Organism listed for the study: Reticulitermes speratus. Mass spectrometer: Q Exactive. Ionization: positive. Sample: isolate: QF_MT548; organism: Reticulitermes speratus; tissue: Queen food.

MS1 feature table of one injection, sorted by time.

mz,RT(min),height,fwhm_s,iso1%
272.1860,2.64,1.1e5,12,-
407.8252,2.64,1.0e5,28,-
301.2014,2.64,9.1e4,18,-
255.1593,2.64,8.7e4,10,-
309.2035,2.64,8.6e4,82,-
247.0864,2.64,7.5e4,31,-
421.8404,2.64,7.2e4,17,-
333.9613,2.64,7.1e4,33,-
231.1592,2.64,6.8e4,69,-
344.9676,2.64,6.3e4,31,-
233.1534,2.64,6.1e4,30,-
378.8499,2.64,6.1e4,24,-
369.1693,2.64,5.7e4,10,-
223.1691,2.64,5.3e4,40,-
507.7501,2.64,5.0e4,24,-
409.8220,2.64,4.6e4,25,-
492.3169,2.64,4.5e4,10,-
334.8713,2.64,4.5e4,37,-
225.1849,2.64,3.9e4,52,-
236.1726,2.64,3.8e4,17,-
373.8508,2.64,3.5e4,28,-
251.1643,2.64,3.3e4,32,-
252.2033,2.64,2.9e4,44,-
243.1740,2.64,2.4e4,24,-
425.1359,2.68,1.2e5,12,-
224.0117,2.68,1.2e5,31,-
285.8933,2.68,1.0e5,26,-
365.2285,2.68,9.6e4,56,-
251.2003,2.68,9.5e4,81,-
349.9470,2.68,9.3e4,29,-
432.2380,2.68,9.1e4,9,-
537.8245,2.68,8.4e4,24,-
246.8615,2.68,7.8e4,28,-
275.1851,2.68,6.9e4,8,-
287.2431,2.68,6.0e4,33,-
356.2792,2.68,6.0e4,50,-
239.1641,2.68,5.0e4,32,-
291.8846,2.68,4.9e4,28,-
423.8464,2.68,4.7e4,30,-
360.9542,2.68,4.2e4,26,-
245.1747,2.68,4.2e4,30,-
227.1640,2.68,3.9e4,44,-
283.2257,2.68,3.8e4,53,-
540.1617,2.68,3.8e4,74,-
229.1798,2.68,3.2e4,52,-
248.1130,2.68,3.0e4,12,-
243.1591,2.68,2.7e4,17,-
316.9478,2.68,2.5e4,26,-
304.3121,2.71,1.3e5,17,-
287.2351,2.71,1.3e5,36,-
304.2767,2.71,1.2e5,62,-
357.8770,2.71,6.0e4,51,-
257.1899,2.71,5.4e4,21,-
287.1664,2.71,5.0e4,17,-
447.8434,2.71,4.8e4,31,-
316.9373,2.71,4.1e4,39,-
277.9745,2.71,4.0e4,19,-
228.1594,2.71,4.0e4,10,-
245.1383,2.71,3.4e4,42,-
239.2005,2.71,3.4e4,48,-
340.9063,2.71,3.4e4,50,-
287.2477,2.71,3.3e4,19,-
439.8913,2.71,3.3e4,45,-
251.1277,2.71,2.9e4,14,-
412.8093,2.71,2.7e4,12,-
227.0157,2.71,2.5e4,12,-
314.1599,2.75,1.4e5,8,-
236.1130,2.75,9.0e4,33,-
248.1857,2.75,8.9e4,52,-
222.1700,2.75,8.8e4,54,-
299.9129,2.75,6.0e4,24,-
307.8988,2.75,5.9e4,27,-
260.1492,2.75,4.5e4,44,-
266.1231,2.75,4.4e4,24,-
446.1963,2.75,4.0e4,59,-
255.2317,2.75,3.9e4,24,-
241.1797,2.75,3.5e4,59,-
425.8144,2.75,3.0e4,35,-
460.8749,2.75,2.8e4,24,-
225.1484,2.75,2.7e4,38,-
225.1121,2.75,2.3e4,8,-
304.1977,2.78,1.3e5,18,-
235.1906,2.78,8.4e4,11,-
449.1487,2.78,6.9e4,11,-
332.2070,2.78,5.2e4,56,-
252.2171,2.78,4.2e4,24,-
270.2065,2.78,2.8e4,49,-
252.1231,2.78,2.7e4,86,-
265.1795,2.78,2.5e4,52,-
523.7728,2.82,1.3e5,20,-
505.7493,2.82,1.1e5,20,-
402.8209,2.82,1.1e5,24,-
287.1861,2.82,9.6e4,60,-
304.2818,2.82,8.2e4,37,-
276.1808,2.82,6.0e4,56,-
428.1733,2.82,5.5e4,28,-
445.8431,2.82,5.3e4,24,-
275.9734,2.82,5.0e4,47,-
237.1120,2.82,4.5e4,71,-
460.3420,2.82,4.1e4,9,-
296.9654,2.82,3.9e4,37,-
550.2178,2.82,3.7e4,128,-
304.9142,2.82,3.6e4,28,-
429.8705,2.82,3.5e4,54,-
230.8895,2.82,2.6e4,32,-
371.8506,2.86,1.3e5,28,-
458.8733,2.86,1.3e5,24,-
318.8867,2.86,1.2e5,15,-
330.9654,2.86,1.1e5,454,-
400.8454,2.86,1.0e5,20,-
320.2070,2.86,1.0e5,134,-
234.9471,2.86,9.3e4,49,-
417.8465,2.86,9.2e4,26,-
303.2183,2.86,9.0e4,79,-
468.8449,2.86,8.9e4,30,-
388.8437,2.86,8.8e4,66,-
318.9080,2.86,8.4e4,21,-
375.8628,2.86,8.4e4,30,-
449.8141,2.86,7.9e4,30,-
525.7734,2.86,7.8e4,26,-
304.9275,2.86,7.1e4,28,-
287.2003,2.86,6.8e4,60,-
317.9851,2.86,6.7e4,30,-
228.0555,2.86,6.6e4,60,-
338.9068,2.86,5.8e4,31,-
464.8741,2.86,5.7e4,24,-
472.8047,2.86,5.6e4,39,-
320.8850,2.86,4.9e4,15,-
253.1222,2.86,4.6e4,44,-
464.1266,2.86,4.4e4,70,-
302.9351,2.86,4.2e4,86,-
306.2160,2.86,4.2e4,43,-
369.9284,2.86,4.1e4,20,-
521.7776,2.86,4.0e4,20,-
327.9437,2.86,3.9e4,13,-
408.7873,2.86,3.8e4,33,-
254.1826,2.86,3.5e4,47,-
236.2218,2.86,3.1e4,24,-
241.0021,2.86,3.1e4,43,-
265.2160,2.86,3.0e4,90,-
304.3912,2.86,2.9e4,76,-
341.9240,2.89,6.8e4,30,-
249.1847,2.89,6.7e4,48,-
262.1652,2.89,5.4e4,55,-
318.1913,2.89,5.1e4,28,-
286.0254,2.89,3.8e4,65,-
507.7993,2.89,3.8e4,20,-
287.1631,2.89,3.3e4,19,-
261.1849,2.89,2.4e4,38,-
305.3111,2.89,2.3e4,23,-
300.9215,2.93,7.5e4,28,-
290.9125,2.93,6.9e4,28,-
326.2538,2.93,6.6e4,20,-
297.1701,2.93,6.1e4,11,-
335.1260,2.93,5.3e4,9,-
315.9962,2.93,5.0e4,24,-
259.0704,2.93,3.7e4,24,-
445.8195,2.93,2.5e4,13,-
243.0431,2.97,8.9e4,31,-
302.1968,2.97,4.7e4,31,-
289.9272,2.97,4.7e4,42,-
314.8495,2.97,4.0e4,33,-
226.1591,2.97,2.3e4,66,-
269.2471,2.97,2.3e4,94,-
304.1833,3.00,1.2e5,19,-
487.3270,3.00,6.2e4,11,-
251.1850,3.00,3.7e4,81,-
304.3233,3.00,3.5e4,18,-
293.9619,3.00,3.4e4,68,-
301.2122,3.00,3.2e4,15,-
248.1130,3.00,2.3e4,47,-
328.0111,3.04,3.7e4,54,-
344.0340,3.04,2.9e4,77,-
274.1648,3.04,2.4e4,33,-
625.2373,3.04,2.4e4,27,-
304.1890,3.07,1.1e5,14,-
336.0078,3.07,8.6e4,121,-
386.2535,3.07,7.6e4,20,-
236.1414,3.07,6.2e4,9,-
287.1672,3.07,3.5e4,14,-
306.9276,3.07,3.4e4,58,-
232.0059,3.07,3.0e4,44,-
272.9973,3.07,2.6e4,16,-
279.0937,3.10,5.0e4,233,-
752.4008,3.10,4.8e4,15,-
251.0469,3.10,4.3e4,60,-
231.9710,3.10,3.9e4,70,-
331.9625,3.10,3.6e4,40,-
322.2494,3.10,3.0e4,44,-
305.2270,3.13,3.2e4,17,-
277.9744,3.13,3.1e4,24,-
266.9377,3.13,2.7e4,21,-
259.9659,3.13,2.6e4,124,-
257.0712,3.13,2.5e4,32,-
224.1282,3.16,1.1e5,311,-
304.1783,3.16,7.8e4,52,-
313.0281,3.16,2.9e4,55,-
304.1612,3.16,2.6e4,14,-
371.2426,3.19,6.9e4,14,-
420.2958,3.19,3.1e4,10,-
404.1590,3.19,2.4e4,43,-
227.1277,3.19,2.4e4,93,-
355.8764,3.23,1.3e5,12,-
458.8735,3.23,8.1e4,10,-
318.8870,3.23,7.2e4,10,-
388.2692,3.23,6.6e4,12,-
304.2927,3.26,9.1e4,25,-
234.9565,3.26,5.4e4,80,-
523.7730,3.26,5.3e4,12,-
431.7774,3.26,3.4e4,33,-
368.8851,3.26,2.8e4,46,-
242.1750,3.26,2.6e4,30,-
518.3115,3.30,3.6e4,13,-
237.0913,3.33,1.1e5,911,-
311.1844,3.33,3.2e4,6,-
659.2718,3.33,2.4e4,24,-
227.0161,3.33,2.4e4,28,-
303.8857,3.36,1.1e5,9,-
378.9778,3.36,1.0e5,7,-
350.9466,3.36,8.9e4,7,-
336.9309,3.36,7.4e4,9,-
451.8146,3.36,4.7e4,9,-
322.9498,3.36,4.4e4,9,-
316.9864,3.36,3.5e4,19,-
348.9873,3.36,3.0e4,25,-
393.0654,3.36,2.9e4,52,-
322.9154,3.36,2.6e4,16,-
262.0693,3.39,4.6e4,42,-
290.9701,3.42,2.6e4,29,-
363.1725,3.42,2.4e4,21,-
251.1432,3.44,6.2e4,206,-
313.2124,3.44,6.1e4,8,-
255.9440,3.44,2.8e4,75,-
390.3581,3.48,5.6e4,8,-
299.9129,3.48,4.7e4,16,-
315.9964,3.48,3.8e4,9,-
359.8900,3.48,2.9e4,26,-
364.9618,3.48,2.5e4,44,-
429.2403,3.48,2.4e4,48,-
332.9105,3.51,1.3e5,13,-
318.8869,3.51,1.0e5,11,-
305.8986,3.51,9.3e4,11,-
371.8504,3.51,8.2e4,12,-
275.9382,3.51,6.8e4,79,-
402.8210,3.51,6.8e4,11,-
285.8932,3.51,6.5e4,14,-
304.3180,3.51,4.3e4,44,-
375.8983,3.51,3.9e4,12,-
287.1715,3.51,3.8e4,62,-
289.9272,3.51,3.5e4,48,-
423.8466,3.51,3.4e4,9,-
325.9208,3.51,3.1e4,59,-
342.9673,3.55,9.6e4,11,-
417.8471,3.55,9.1e4,9,-
375.8627,3.55,8.5e4,11,-
523.7731,3.55,8.0e4,10,-
246.8616,3.55,4.9e4,10,-
445.8430,3.55,4.7e4,10,-
501.8078,3.55,3.8e4,9,-
296.9654,3.55,3.8e4,10,-
485.8346,3.55,2.9e4,9,-
625.2376,3.55,2.6e4,15,-
298.8784,3.55,2.6e4,11,-
369.9287,3.55,2.6e4,24,-
485.3113,3.55,2.6e4,29,-
227.2006,3.59,1.3e5,12,14
244.2272,3.59,4.0e4,19,-
372.8672,3.59,3.1e4,22,-
435.8145,3.59,2.5e4,59,-
502.3378,3.62,4.7e4,14,36
269.1750,3.62,2.8e4,79,-
235.1371,3.65,3.6e4,132,-
433.8419,3.65,3.5e4,79,-
487.3271,3.65,3.5e4,9,-
277.9744,3.65,2.7e4,41,-
333.9735,3.65,2.4e4,38,-
304.1822,3.68,7.1e4,46,-
287.2741,3.68,4.3e4,38,-
345.0180,3.68,3.7e4,106,-
225.0909,3.68,3.0e4,9,-
398.9216,3.68,2.6e4,15,-
504.3536,3.71,3.2e4,11,-
360.2381,3.71,2.8e4,7,-
322.9503,3.71,2.5e4,76,-
303.2377,3.71,2.4e4,34,-
317.1497,3.74,8.6e4,1328,-
415.2117,3.74,7.9e4,9,-
387.1463,3.74,3.4e4,38,-
287.1659,3.74,3.0e4,59,-
373.3424,3.74,2.9e4,7,-
278.2118,3.74,2.5e4,7,-
338.2089,3.74,2.3e4,25,-
319.9640,3.77,2.3e4,26,-
375.8629,3.81,7.4e4,8,-
434.2541,3.81,7.1e4,12,-
402.8209,3.81,7.0e4,11,-
261.9589,3.81,6.6e4,62,-
317.9850,3.81,6.0e4,48,-
407.8247,3.81,5.3e4,24,-
420.8965,3.81,4.4e4,8,-
435.9204,3.81,3.3e4,27,-
346.0320,3.81,2.5e4,25,-
287.2383,3.84,7.4e4,169,-
336.2381,3.84,4.0e4,106,-
448.9022,3.84,2.9e4,52,-
521.7785,3.84,2.9e4,40,-
445.8195,3.84,2.8e4,12,-
416.8894,3.84,2.6e4,40,-
304.3059,3.87,1.0e5,24,-
305.0548,3.87,2.8e4,151,-
302.9726,3.90,5.1e4,236,-
304.3178,3.90,4.8e4,26,-
307.9760,3.93,4.7e4,102,-
304.1780,3.93,4.0e4,25,-
272.9974,3.93,3.0e4,46,-
316.9869,3.93,2.9e4,127,-
222.1126,3.93,2.8e4,285,-
333.2269,3.97,5.9e4,16,-
628.1840,4.00,4.5e4,10,-
313.9288,4.00,3.1e4,40,-
291.8846,4.00,2.4e4,39,-
304.3094,4.03,1.3e5,14,-
350.2534,4.03,1.0e5,16,-
465.1442,4.03,2.3e4,23,-
537.8244,4.07,4.0e4,26,-
403.8195,4.07,2.9e4,82,-
676.2980,4.07,2.8e4,50,-
334.8714,4.07,2.7e4,42,-
270.2065,4.07,2.5e4,24,-
305.8985,4.10,9.2e4,18,-
458.8731,4.10,8.9e4,18,-
318.8868,4.10,8.3e4,18,-
371.8504,4.10,6.7e4,18,-
417.8467,4.10,5.9e4,27,-
392.8653,4.10,3.3e4,24,-
525.7731,4.10,3.0e4,36,-
313.9456,4.10,2.7e4,28,-
288.8912,4.10,2.5e4,24,-
293.1752,4.10,2.4e4,19,-
358.2011,4.13,8.6e4,10,-
310.2009,4.13,6.4e4,10,-
478.1356,4.13,3.0e4,10,-
423.8465,4.13,2.9e4,19,-
492.7492,4.13,2.8e4,48,-
330.8231,4.13,2.5e4,24,-
460.8742,4.13,2.4e4,34,-
461.8730,4.13,2.3e4,16,-
324.2741,4.19,5.0e4,11,-
425.8143,4.19,3.2e4,37,-
505.7492,4.19,2.7e4,21,-
501.8079,4.19,2.7e4,40,-
307.2471,4.19,2.3e4,11,-
295.2271,4.22,3.9e4,16,-
287.0744,4.22,2.9e4,113,-
301.2856,4.25,5.3e4,11,-
288.2899,4.25,3.9e4,9,-
363.1723,4.25,2.5e4,105,-
315.9962,4.28,3.6e4,42,-
307.8990,4.28,3.2e4,57,-
290.1958,4.34,5.1e4,11,-
273.1694,4.34,4.2e4,11,-
409.2812,4.37,3.4e4,9,-
454.1453,4.41,4.5e4,11,-
287.1722,4.41,2.4e4,26,-
392.2540,4.41,2.3e4,7,-
616.4061,4.43,2.5e4,14,-
380.9487,4.43,2.3e4,27,-
379.2492,4.43,2.3e4,35,-
350.0601,4.46,4.3e4,39,-
401.2619,4.46,3.1e4,79,-
373.9009,4.46,2.3e4,13,-
321.2059,4.49,2.6e4,37,-
678.3643,4.52,1.0e5,13,50
425.1492,4.52,5.6e4,11,-
300.2782,4.52,5.0e4,60,-
436.1798,4.52,4.6e4,121,-
272.2587,4.52,3.6e4,11,-
300.9210,4.55,5.8e4,12,-
319.9639,4.55,3.1e4,41,-
277.1799,4.59,1.2e5,12,23
523.7728,4.59,1.2e5,8,-
458.8733,4.59,1.2e5,8,-
371.8504,4.59,1.1e5,8,-
342.9673,4.59,1.1e5,8,-
417.8468,4.59,9.4e4,6,-
318.8868,4.59,9.0e4,8,-
375.8628,4.59,8.9e4,10,-
359.8184,4.59,8.3e4,12,-
402.8210,4.59,8.3e4,8,-
285.8934,4.59,6.3e4,10,-
221.1174,4.59,6.3e4,10,-
501.8074,4.59,5.9e4,6,-
537.8241,4.59,5.4e4,6,-
464.8737,4.59,4.7e4,10,-
445.8436,4.59,4.5e4,10,-
299.9127,4.59,4.2e4,10,-
343.2954,4.59,4.1e4,12,-
423.8475,4.59,3.9e4,6,-
375.8980,4.59,3.8e4,45,-
525.7730,4.59,3.2e4,37,-
